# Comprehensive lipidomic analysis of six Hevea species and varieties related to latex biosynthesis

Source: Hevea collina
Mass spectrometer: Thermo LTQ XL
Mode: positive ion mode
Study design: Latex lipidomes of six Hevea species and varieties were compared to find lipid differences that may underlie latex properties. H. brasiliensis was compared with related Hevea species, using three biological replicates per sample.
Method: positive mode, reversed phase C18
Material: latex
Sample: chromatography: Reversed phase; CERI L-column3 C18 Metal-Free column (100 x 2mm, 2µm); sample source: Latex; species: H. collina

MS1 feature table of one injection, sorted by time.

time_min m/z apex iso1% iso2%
2.00 221.1 3.8e3 - -
2.05 219.2 2.2e3 - -
2.06 225.1 2.5e3 - -
2.09 341.1 3.8e3 - -
2.09 359.0 3.2e3 - -
2.10 429.1 4.9e3 - -
2.19 281.0 3.9e3 - -
2.22 851.5 2.5e3 - -
2.25 359.0 4.8e3 - -
2.26 225.1 1.7e3 - -
2.29 850.5 4.5e3 - -
2.32 341.1 2.8e3 - -
2.33 223.1 2.4e3 - -
2.36 299.1 3.8e3 - -
2.37 221.1 5.1e3 - -
2.38 427.1 2.5e3 - -
2.48 341.1 4.2e3 - -
2.48 225.1 1.8e3 - -
2.51 299.1 5.4e3 - -
2.54 567.4 4.8e3 - -
2.54 617.4 3.5e3 - -
2.78 341.1 3.9e3 - -
2.83 460.3 7.2e3 - -
2.83 207.1 4.3e3 - -
2.88 263.1 5.5e3 - -
2.88 1146.6 2.6e3 - -
2.91 429.1 3.5e3 - -
2.91 207.1 2.6e3 - -
2.94 341.1 3.9e3 - -
2.95 438.2 2.6e3 - -
3.01 282.1 3.7e3 - -
3.01 203.1 1.5e3 - -
3.02 415.0 6.4e3 - -
3.10 299.1 5.5e3 - -
3.13 281.0 4.2e3 - -
3.16 341.1 3.4e3 - -
3.20 438.2 3.2e3 - -
3.23 503.1 2.5e3 - -
3.23 1146.6 2.3e3 - -
3.33 503.1 4.0e3 - -
